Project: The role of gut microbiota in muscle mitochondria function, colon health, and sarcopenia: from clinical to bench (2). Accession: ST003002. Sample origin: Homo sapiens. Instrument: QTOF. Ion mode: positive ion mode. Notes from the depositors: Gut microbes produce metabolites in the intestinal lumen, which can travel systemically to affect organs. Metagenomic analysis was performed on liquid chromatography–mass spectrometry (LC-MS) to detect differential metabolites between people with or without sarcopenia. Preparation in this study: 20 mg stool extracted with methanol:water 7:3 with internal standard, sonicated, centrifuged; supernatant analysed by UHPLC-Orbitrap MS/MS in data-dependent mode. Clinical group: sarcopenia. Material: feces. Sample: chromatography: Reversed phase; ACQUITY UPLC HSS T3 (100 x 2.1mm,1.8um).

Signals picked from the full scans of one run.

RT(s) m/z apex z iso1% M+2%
326 520.362 3.2e2 - - -
326 577.336 1.1e3 - - -
326 380.089 7.2e2 - - -
326 321.168 3.2e2 - - -
327 301.154 6.1e2 - - -
327 381.187 2.8e2 - - -
327 104.993 2.8e2 - - -
327 305.174 4.7e2 - - -
327 130.159 3.7e2 - - -
328 307.189 6.6e2 - - -
328 187.064 3.3e2 - - -
328 378.248 3.0e2 - - -
328 383.203 3.7e2 - - -
329 267.196 6.7e2 - - -
329 360.237 5.1e2 - - -
329 579.351 1.1e3 1 38 -
330 237.148 5.3e2 - - -
330 265.142 3.4e2 - - -
330 561.338 2.8e2 - - -
330 418.212 4.1e2 - - -
330 334.295 3.9e2 - - -
331 255.159 3.4e2 - - -
331 305.184 1.4e3 1 23 -
331 635.376 1.3e3 - - -
331 345.156 4.4e2 - - -
331 389.216 3.7e2 - - -
332 182.118 1.3e3 - - -
332 411.199 8.1e2 - - -
332 122.096 4.4e2 - - -
332 181.085 3.5e2 - - -
332 506.224 3.2e2 - - -
333 281.174 3.7e2 - - -
333 295.152 3.0e2 - - -
333 272.128 5.4e2 - - -
333 419.196 3.9e2 - - -
334 395.290 1.1e3 - - -
334 397.212 6.0e2 - - -
334 325.199 4.3e2 - - -
334 107.070 3.8e2 - - -
335 419.239 4.2e2 - - -
335 379.295 1.5e3 - - -
335 211.133 1.0e3 - - -
335 491.260 5.9e2 - - -
335 229.142 4.4e2 - - -
335 241.105 4.0e2 - - -
336 276.159 6.0e2 - - -
336 475.266 5.3e2 - - -
336 251.126 5.2e2 - - -
336 435.273 4.1e2 - - -
336 319.165 4.6e2 - - -
336 331.164 3.2e2 - - -
336 301.155 3.1e2 - - -
337 406.139 4.6e2 - - -
337 207.138 2.5e2 - - -
337 551.350 2.8e2 - - -
338 635.306 6.1e2 - - -
338 210.112 4.5e2 - - -
338 130.024 1.0e3 - - -
338 407.137 9.1e2 - - -
338 720.345 6.0e2 - - -
338 365.193 5.4e2 - - -
338 378.248 3.3e2 - - -
338 186.119 3.0e2 - - -
338 381.186 2.9e2 - - -
338 349.176 6.9e2 - - -
338 293.211 2.7e2 - - -
339 317.150 1.0e3 - - -
339 371.157 5.2e2 - - -
339 347.183 4.4e2 - - -
339 93.057 3.8e2 - - -
339 269.174 2.8e2 - - -
339 718.334 1.1e3 1 36 -
339 443.238 4.8e2 - - -
339 239.163 4.5e2 - - -
339 267.157 3.9e2 - - -
339 241.178 2.6e2 - - -
340 107.070 3.2e2 - - -
340 396.325 8.7e2 - - -
340 422.310 5.6e2 - - -
340 716.318 3.6e2 - - -
340 561.338 3.2e2 - - -
340 335.220 2.7e2 - - -
342 361.285 7.2e2 - - -
342 399.227 5.9e2 - - -
342 130.159 3.4e2 - - -
344 383.327 1.4e3 - - -
344 417.314 4.1e2 - - -
344 527.313 1.2e3 - - -
345 204.098 7.6e2 - - -
345 235.131 3.6e2 - - -
345 127.075 2.7e2 - - -
346 302.162 5.9e2 - - -
346 365.171 5.8e2 - - -
346 279.157 4.5e2 - - -
347 227.164 7.2e2 - - -
347 99.980 3.6e2 - - -
347 420.231 2.8e2 - - -
347 101.950 1.3e3 - - -
347 549.373 3.8e2 - - -
347 345.179 3.8e2 - - -
347 301.154 2.8e2 - - -
348 317.150 6.3e2 - - -
348 378.247 3.3e2 - - -
348 383.204 3.0e2 - - -
348 209.154 7.1e2 - - -
348 341.193 3.0e2 - - -
348 455.264 2.4e2 - - -
349 637.321 7.6e2 - - -
349 477.404 8.2e2 - - -
349 647.306 6.6e2 - - -
349 283.190 4.7e2 - - -
349 669.289 4.1e2 - - -
350 300.217 4.3e2 - - -
350 382.155 5.4e2 - - -
350 82.998 3.2e2 - - -
351 275.175 4.2e2 - - -
352 249.146 5.2e2 - - -
352 267.157 4.2e2 - - -
352 207.159 3.1e2 - - -
352 353.230 1.3e3 - - -
352 348.274 6.2e2 - - -
352 187.065 3.8e2 - - -
353 231.178 4.9e2 - - -
353 249.188 4.1e2 - - -
353 543.296 1.4e3 1 35 -
353 468.248 8.9e2 - - -
353 482.227 6.1e2 - - -
354 99.980 3.1e2 - - -
355 545.310 9.7e2 1 36 -
355 225.148 2.9e2 - - -
356 213.148 5.2e2 - - -
357 259.144 7.2e2 - - -
357 607.311 4.6e2 - - -
358 381.310 2.8e2 - - -
358 341.193 2.7e2 - - -
358 609.326 5.2e2 - - -
359 305.172 6.6e2 - - -
360 484.244 4.7e2 - - -
360 520.362 4.7e2 - - -
360 262.981 4.3e2 - - -
360 157.974 2.5e2 - - -
360 225.184 4.0e2 - - -
361 541.281 5.7e2 - - -
361 273.123 6.3e2 - - -
361 214.180 3.3e2 - - -
362 470.264 7.9e2 - - -
362 223.169 5.6e2 - - -
362 318.227 5.2e2 - - -
362 107.070 3.7e2 - - -
363 195.138 3.4e2 - - -
363 275.175 6.8e2 - - -
363 397.228 4.6e2 - - -
364 265.179 9.2e2 - - -
364 263.162 4.8e2 - - -
364 229.141 3.4e2 - - -
364 253.180 3.3e2 - - -
364 107.967 2.7e2 - - -
364 381.311 1.3e3 1 28 -
364 207.158 3.1e2 - - -
365 237.148 3.3e2 - - -
365 312.108 2.9e2 - - -
366 241.179 4.5e2 - - -
366 378.247 3.2e2 - - -
366 467.263 1.5e3 1 32 -
366 245.154 4.3e2 - - -
367 449.252 5.8e2 - - -
367 505.216 4.1e2 - - -
367 247.172 1.0e3 - - -
367 716.315 6.2e2 - - -
367 461.410 6.0e2 - - -
367 269.154 4.1e2 - - -
367 563.354 3.0e2 - - -
368 385.342 4.8e2 - - -
368 517.313 3.2e2 - - -
368 427.266 6.3e2 - - -
368 545.343 3.3e2 - - -
369 363.191 9.6e2 - - -
369 130.159 4.6e2 - - -
369 549.375 2.8e2 - - -
369 714.302 6.0e2 1 47 -
370 338.967 4.2e2 - - -
372 319.165 5.2e2 - - -
372 323.137 5.0e2 - - -
372 298.274 1.5e3 - - -
372 251.057 5.3e2 - - -
373 222.170 9.5e2 - - -
373 287.135 5.4e2 - - -
373 589.300 7.8e2 - - -
373 89.060 6.8e2 - - -
373 590.306 5.6e2 - - -
373 306.086 5.3e2 - - -
373 385.114 4.6e2 - - -
373 107.967 2.4e2 - - -
374 145.123 4.7e2 - - -
375 300.160 1.5e3 - - -
375 322.141 8.8e2 - - -
376 439.357 1.2e3 - - -
376 250.112 8.3e2 - - -
376 323.183 1.3e3 - - -
378 256.964 1.5e3 - - -
